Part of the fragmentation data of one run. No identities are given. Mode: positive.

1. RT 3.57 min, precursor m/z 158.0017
strong (>30%): 121.051 120.023 102.013 84.959 70.064
medium (5-30%): 131.087 101.060 100.958 86.094 83.049 72.986 63.001 62.987 56.942
weak (<5%): 120.987 113.072 103.007 84.079 79.053 58.075 56.963

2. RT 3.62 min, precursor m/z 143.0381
strong (>30%): 102.013 60.987
medium (5-30%): 103.015 84.960 78.997 61.008 56.964
weak (<5%): 129.107 120.024 102.094 100.074 97.027 88.993 88.023 70.012 62.929 61.990 60.957 58.064 56.049

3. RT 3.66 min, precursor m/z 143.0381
strong (>30%): 102.013 60.986
medium (5-30%): 120.023 88.992 84.959 78.997 62.992 61.007 56.964
weak (<5%): 103.953 103.016 101.059 100.074 97.007 88.023 86.059 79.018 70.013 64.928 61.088 59.072 58.064

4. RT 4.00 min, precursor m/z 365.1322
strong (>30%): 365.137 285.017 241.028
medium (5-30%): 303.028 286.036 283.020 259.036 257.024 242.029 99.054
weak (<5%): 327.037 324.050 320.102 314.112 288.068 267.022 260.038 243.099 239.012 185.092 167.082 68.048

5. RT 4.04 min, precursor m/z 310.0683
strong (>30%): 293.173 223.040 84.959
medium (5-30%): 294.181 283.214 273.063 270.048 269.045 268.264 265.181 255.057 248.903 241.051 230.890 224.043 209.114 202.893 186.899 174.896 156.889 154.893 73.064

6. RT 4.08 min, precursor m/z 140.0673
strong (>30%): 102.013 60.986
medium (5-30%): 140.068 120.024 98.984 96.078 88.992 80.973 78.997 70.013 61.007 56.964
weak (<5%): 110.013 94.051 88.023 84.959 81.054 80.993 79.017 72.080 62.965 61.039

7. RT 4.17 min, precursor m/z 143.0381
strong (>30%): 102.013 60.986
medium (5-30%): 88.992 88.023 84.959 79.018 78.998 62.929 61.008 56.964
weak (<5%): 120.024 104.015 103.051 103.017 97.007 80.999 64.926 62.991 60.958 60.056 59.006 50.995

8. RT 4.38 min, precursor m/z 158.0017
strong (>30%): 121.051 120.024 102.012 84.960 72.987 56.964
medium (5-30%): 144.107 144.094 117.058 116.976 113.083 98.985 97.970 81.035 63.003 58.960 56.997 53.037
weak (<5%): 94.048

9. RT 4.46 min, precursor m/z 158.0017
strong (>30%): 138.031 121.064 121.051 111.046 102.042 102.012 98.984 88.982 84.960 78.996 59.006 56.942
medium (5-30%): 144.082 122.001 114.051 102.093 101.947 97.973 84.047 74.060 72.987 66.040

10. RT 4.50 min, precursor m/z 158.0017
strong (>30%): 121.052 121.021 102.011 84.959 82.012 72.986
medium (5-30%): 140.065 120.024 117.912 100.934 97.969 82.053 78.995 71.069 63.003 60.987 56.942
weak (<5%): 116.048 107.049 67.031

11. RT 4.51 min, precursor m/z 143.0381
strong (>30%): 60.986
medium (5-30%): 102.013 84.959 78.997 70.012 56.965
weak (<5%): 120.025 117.069 104.017 100.075 91.054 88.993 88.023 79.017 62.927 61.008 60.957 59.006

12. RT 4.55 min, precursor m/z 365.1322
strong (>30%): 365.135
medium (5-30%): 284.892 266.881 255.064 252.108 246.865 239.010 222.122 183.007 155.046 74.095 71.087
weak (<5%): 337.106 336.872 258.852 258.235 253.007 245.860 244.107 235.878 185.112 183.080

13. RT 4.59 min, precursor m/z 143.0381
strong (>30%): 102.014 60.986
medium (5-30%): 88.992 84.959 79.017 78.997 70.013 61.008 56.964
weak (<5%): 120.024 116.998 104.012 97.027 88.023 72.081 70.093 64.928 62.993 62.982 62.929 61.029 58.892

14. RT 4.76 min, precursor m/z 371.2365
strong (>30%): 254.161 118.086
medium (5-30%): 255.165 195.113 194.128 119.091
weak (<5%): 331.148 315.210 266.997 256.169 239.116 237.134 220.109 208.944 207.983 196.119 195.033 166.115 155.081 145.100 125.071 101.066

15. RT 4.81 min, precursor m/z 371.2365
strong (>30%): 254.162 118.086
medium (5-30%): 255.165 195.112 194.129 119.089
weak (<5%): 337.233 329.176 312.870 286.016 282.993 271.876 270.965 256.167 243.008 237.135 235.241 189.993 180.034 167.117 71.083 70.064

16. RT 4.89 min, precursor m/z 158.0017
strong (>30%): 129.068 121.053 102.014 84.959
medium (5-30%): 143.071 140.069 138.033 132.058 121.018 120.024 113.966 100.075 97.966 97.007 89.986 82.066 70.064 67.028 60.984 59.008 56.942 55.051

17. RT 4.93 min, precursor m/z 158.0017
strong (>30%): 121.051 84.960
medium (5-30%): 130.079 120.023 112.089 106.992 103.008 102.013 101.080 97.967 84.997 80.972 60.987 58.064
weak (<5%): 129.934 121.026 120.904 114.094 100.077 97.990 72.937 72.081

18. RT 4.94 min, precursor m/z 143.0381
strong (>30%): 102.013 60.986
medium (5-30%): 120.024 88.993 84.959 79.019 78.997 61.007 56.965
weak (<5%): 131.962 128.108 118.066 104.010 103.956 103.018 100.077 97.007 88.025 84.937 70.013 64.928 62.929

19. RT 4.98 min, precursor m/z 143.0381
strong (>30%): 102.013 60.986
medium (5-30%): 88.992 84.960 79.018 78.998 70.013 61.007 56.964
weak (<5%): 128.108 121.021 120.024 110.009 97.076 89.024 88.025 85.946 72.007 62.982 62.929 53.939 50.002

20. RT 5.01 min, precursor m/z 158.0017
strong (>30%): 121.063 103.008 102.014 84.959
medium (5-30%): 144.094 133.105 130.071 98.961 97.969 63.002 60.044 58.958 56.966 56.942
weak (<5%): 139.032 122.028 99.991 96.046 84.981

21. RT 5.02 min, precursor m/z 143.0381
strong (>30%): 60.986 56.964
medium (5-30%): 104.009 102.013 88.992 84.960 79.019 78.998 70.013 61.008
weak (<5%): 131.963 120.023 118.063 103.954 97.008 95.062 88.023 86.017 67.937 62.929 60.956 56.049

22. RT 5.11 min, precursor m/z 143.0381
strong (>30%): 102.013 60.986
medium (5-30%): 88.992 84.960 79.019 78.996 56.964
weak (<5%): 131.963 128.048 120.025 100.075 97.009 88.025 86.095 70.011 62.930 61.963 58.961 55.000

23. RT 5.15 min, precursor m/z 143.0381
strong (>30%): 102.013 60.986
medium (5-30%): 120.024 88.992 86.059 84.960 79.018 78.996 61.008 56.964
weak (<5%): 143.038 128.107 128.051 111.045 104.009 103.056 97.007 77.038 72.043 68.012 60.957 56.049

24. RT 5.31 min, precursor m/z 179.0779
strong (>30%): 98.985 97.968 56.964
medium (5-30%): 142.993 96.961 56.942 55.935
weak (<5%): 129.980 127.015 126.968 118.066 109.076 98.961 97.991 97.063 93.974 83.051 80.973 74.951 57.935 55.945 54.947

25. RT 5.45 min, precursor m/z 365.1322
strong (>30%): 365.137
medium (5-30%): 288.873 281.021 243.103 240.932 203.049 185.117 143.080 134.072 127.015
weak (<5%): 352.002 327.077 307.925 284.890 272.967 266.951 266.894 236.909 204.032 193.026 145.025 129.065

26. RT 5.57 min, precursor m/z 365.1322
strong (>30%): 365.136
medium (5-30%): 347.048 306.913 286.894 280.865 266.883 265.890 252.096 251.772 243.099 239.030 237.133 185.094 169.157 155.048 127.022 116.113 98.982 84.961 74.096 70.066 60.057

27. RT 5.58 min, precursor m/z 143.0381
strong (>30%): 60.986
medium (5-30%): 102.013 88.993 84.960 78.997 56.964
weak (<5%): 122.019 120.024 104.019 103.032 103.016 97.007 91.055 88.023 79.019 70.013 62.927 61.008 54.998

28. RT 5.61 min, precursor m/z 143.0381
strong (>30%): 102.014 60.987
medium (5-30%): 78.996 56.964
weak (<5%): 121.026 120.024 108.961 104.009 103.053 103.017 98.985 91.051 88.992 84.961 79.017 70.013 62.990 62.982 62.929 61.990 61.007 52.021

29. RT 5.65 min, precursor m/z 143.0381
strong (>30%): 102.013 60.986
medium (5-30%): 88.992 84.960 78.997 56.964
weak (<5%): 133.960 128.108 120.023 104.007 100.074 88.023 79.018 68.983 62.929 60.957

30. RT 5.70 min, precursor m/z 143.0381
strong (>30%): 102.013 60.986
medium (5-30%): 120.021 88.992 84.959 78.997 62.929 56.964
weak (<5%): 131.961 128.105 104.009 103.955 99.090 98.062 88.023 79.016 77.016 70.064 62.980 61.008 59.006 58.067

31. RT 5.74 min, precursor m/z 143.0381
strong (>30%): 102.013 60.987
medium (5-30%): 120.023 88.993 84.960 78.998 56.964
weak (<5%): 121.966 110.060 103.954 103.018 98.059 88.024 83.083 79.019 70.012 62.990 62.982 62.930 61.007 59.059 59.006

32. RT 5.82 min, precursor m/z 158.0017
strong (>30%): 120.024 102.013 84.959 72.987
medium (5-30%): 144.090 121.068 121.055 119.061 118.085 116.976 97.969 97.063 85.089 70.064 65.006 60.986 59.008 58.942
weak (<5%): 120.072 117.961 114.071 56.963

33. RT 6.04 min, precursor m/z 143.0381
strong (>30%): 102.013 60.986
medium (5-30%): 120.024 88.993 84.960 79.018 78.997 70.013 56.964
weak (<5%): 133.957 130.076 112.114 104.009 103.956 103.017 89.103 85.962 81.014 67.934 64.926 62.929 61.006

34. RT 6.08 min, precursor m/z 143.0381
strong (>30%): 102.013 60.986
medium (5-30%): 120.024 103.017 88.993 84.960 79.019 78.996 61.008 56.964
weak (<5%): 143.034 116.998 104.007 103.955 100.075 93.014 88.023 73.029 70.013 62.990 62.929 59.005

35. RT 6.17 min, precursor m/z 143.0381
strong (>30%): 102.013 60.986
medium (5-30%): 120.024 104.006 88.992 84.959 78.997 62.930 61.008 56.964
weak (<5%): 131.963 103.957 103.015 102.034 90.988 88.023 84.025 70.012 63.004 61.030 50.000

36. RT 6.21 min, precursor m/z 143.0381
strong (>30%): 102.013 60.986
medium (5-30%): 88.992 84.959 79.019 78.996 61.008 56.964
weak (<5%): 131.959 122.020 120.024 117.991 105.066 104.010 103.056 97.007 88.024 86.955 70.013 64.927 62.982 62.929

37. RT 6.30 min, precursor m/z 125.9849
strong (>30%): 86.097 84.959 69.032 66.019 59.062
medium (5-30%): 110.031 82.998 58.064
weak (<5%): 86.120 59.032

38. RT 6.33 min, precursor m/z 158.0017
strong (>30%): 121.050 102.012 84.959 72.081 63.001
medium (5-30%): 131.091 120.024 116.976 115.032 106.988 94.041 72.990 56.963
weak (<5%): 72.937

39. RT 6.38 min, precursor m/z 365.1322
strong (>30%): 365.136
medium (5-30%): 351.136 303.152 291.879 283.063 258.924 243.095 239.033 193.030 185.113 185.042 157.024 155.046 74.097
weak (<5%): 325.269 266.884 242.884 240.012 237.053 153.068 119.085 75.099

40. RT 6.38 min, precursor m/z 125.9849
strong (>30%): 120.968 115.062 112.100 93.957 93.058 76.998 68.022 57.071
medium (5-30%): 88.078 86.100

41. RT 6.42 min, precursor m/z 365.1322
strong (>30%): 365.135 74.096
medium (5-30%): 284.927 284.059 283.058 278.799 236.846 215.922 200.150 196.131 188.921 185.113 168.062
weak (<5%): 324.907 288.874 283.936 275.898 243.903 243.101 239.031 228.087 202.854

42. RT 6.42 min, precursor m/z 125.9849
strong (>30%): 109.036 85.049 84.959 77.942 68.995 68.048 58.064
medium (5-30%): 103.056 102.013 56.966

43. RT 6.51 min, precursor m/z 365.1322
strong (>30%): 365.136
medium (5-30%): 325.156 324.327 271.992 267.881 266.884 239.026 233.255 211.018 208.061 185.042 139.113 127.015 116.106
weak (<5%): 327.197 306.907 281.147 243.100 231.144 224.892 201.860 98.981

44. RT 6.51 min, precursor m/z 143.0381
strong (>30%): 102.013 60.986 56.964
medium (5-30%): 126.036 120.024 113.029 88.992 84.959 79.017 78.997 62.930 61.008
weak (<5%): 114.033 105.010 103.956 103.018 97.007 86.016 77.038 70.012 69.998 57.083

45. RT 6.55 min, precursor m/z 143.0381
strong (>30%): 60.986
medium (5-30%): 102.013 88.992 84.960 78.996 62.982 56.965
weak (<5%): 126.035 122.020 120.021 115.055 113.030 112.023 96.045 79.019 72.999 70.012 62.930

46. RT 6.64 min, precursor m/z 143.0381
strong (>30%): 102.013 60.987
medium (5-30%): 122.020 120.024 88.992 84.959 79.017 78.997 70.012 62.982 56.964
weak (<5%): 128.053 106.071 104.009 81.032 72.081 69.001 68.008 64.925 62.929 61.007 57.068

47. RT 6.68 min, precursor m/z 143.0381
strong (>30%): 60.987
medium (5-30%): 102.013 88.993 84.959 78.997 56.965
weak (<5%): 131.959 120.025 117.066 105.070 104.006 86.059 82.063 79.017 72.081 71.037 70.012 62.929 61.008 58.960 57.070

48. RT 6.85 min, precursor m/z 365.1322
strong (>30%): 365.135
medium (5-30%): 267.884 266.881 243.098 238.871 226.887 206.057 203.053 163.073 155.048 127.015 116.106 105.035 75.042 55.052
weak (<5%): 253.134 244.103 239.032 227.879 202.893 198.895 60.044

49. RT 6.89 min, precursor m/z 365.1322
strong (>30%): 365.137 74.096
medium (5-30%): 324.365 324.324 293.030 286.136 283.808 278.868 266.878 264.890 243.099 203.056 197.188 196.131 152.067 112.122 99.105
weak (<5%): 342.702 325.167 282.868 266.895 70.064

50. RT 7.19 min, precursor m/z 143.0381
strong (>30%): 60.986
medium (5-30%): 120.023 102.013 88.992 88.023 84.959 79.017 78.998 70.013 56.964
weak (<5%): 131.963 117.069 104.009 103.956 103.015 97.007 86.096 75.009 64.928 62.928 61.027 61.006

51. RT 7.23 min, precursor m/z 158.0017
strong (>30%): 121.050 116.107 102.013 84.961 56.942
medium (5-30%): 144.059 120.025 119.051 117.073 116.976 106.992 97.966 88.981 79.053 74.025 72.988 72.081 70.064
weak (<5%): 121.147

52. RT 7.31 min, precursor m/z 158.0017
strong (>30%): 121.050
medium (5-30%): 145.059 120.025 117.014 116.061 103.007 102.013 98.984 84.962 73.103 72.937 63.004
weak (<5%): 98.961

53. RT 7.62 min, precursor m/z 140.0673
strong (>30%): 98.985 80.974 60.987
medium (5-30%): 117.069 102.013 100.076 88.992 84.960 70.013 61.008 60.957 56.964
weak (<5%): 120.023 99.995 96.076 89.119 88.021 81.057 79.056 79.017 78.996 71.955

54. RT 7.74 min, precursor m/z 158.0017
strong (>30%): 140.066 121.051 120.023 102.013
medium (5-30%): 140.962 134.060 121.967 120.077 116.050 88.982 84.958 72.987 72.086 57.940

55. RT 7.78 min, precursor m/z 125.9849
strong (>30%): 92.052 86.097 85.051 84.959 58.064
medium (5-30%): 102.969 97.856

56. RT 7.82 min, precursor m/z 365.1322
strong (>30%): 365.135
medium (5-30%): 294.107 237.095 156.137 145.025 140.068 74.096
weak (<5%): 350.103 306.168 304.163 283.045 282.052 264.119 244.103 226.871 209.029 173.000 127.017 126.054 113.072 95.931 69.035

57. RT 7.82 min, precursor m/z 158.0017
strong (>30%): 121.052 118.077 106.064 84.960
medium (5-30%): 144.090 144.045 134.060 131.049 120.079 103.056 102.016 91.055 76.932 70.014 63.004 56.942

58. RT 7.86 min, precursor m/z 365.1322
strong (>30%): 365.136
medium (5-30%): 326.340 326.061 325.112 268.881 266.048 263.080 243.100 241.969 233.124 222.987 195.111 195.034 185.098 157.063 110.069 98.985 98.021 84.048 74.096 59.059
weak (<5%): 244.103

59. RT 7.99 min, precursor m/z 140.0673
strong (>30%): 102.013 98.985 80.974 60.987 56.964
medium (5-30%): 120.022 114.037 100.113 100.077 88.992 88.023 81.057 79.016 78.997 70.012 61.007 53.039
weak (<5%): 140.068 97.007 84.959 83.061 56.049

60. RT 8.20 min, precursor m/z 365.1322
strong (>30%): 365.134
medium (5-30%): 320.129 296.109 283.086 281.112 279.103 245.103 233.009 223.072 214.992 191.172 189.122 164.106 156.027 136.037 118.085 98.985 60.044 58.064
weak (<5%): 339.777 307.025 119.072

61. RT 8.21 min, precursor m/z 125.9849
strong (>30%): 84.959 82.994 58.065
medium (5-30%): 122.966 88.078 86.094 85.051 81.937 71.940 70.064 68.048 66.044

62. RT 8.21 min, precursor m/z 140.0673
strong (>30%): 98.985 80.974 60.987 56.964
medium (5-30%): 102.013 96.078 88.992 79.018 78.998 61.007
weak (<5%): 140.069 127.007 120.025 117.069 103.015 100.116 84.959 70.015 67.053 62.963 55.054 52.999

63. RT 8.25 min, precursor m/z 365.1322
strong (>30%): 365.136
medium (5-30%): 250.182 249.932 243.098 239.023 234.152 234.135 229.980 204.052 197.134 185.100 155.046 136.044 84.079 72.081 70.067
weak (<5%): 262.064 260.875 220.975 203.115 150.079 109.991

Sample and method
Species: Streptomyces sp.
Study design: An endophytic Streptomyces strain from Citrus was cultured in two media and analysed by LC-MS for molecular networking. Culture broth (Meio) and mycelium (Micelio) extracts, some with XAD resin, were compared.
Run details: material: culture broth; strain: CBMAI 2043; extract: XAD resin adsorption
Data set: Endophytic Streptomyces sp. CBMAI 2043
MassIVE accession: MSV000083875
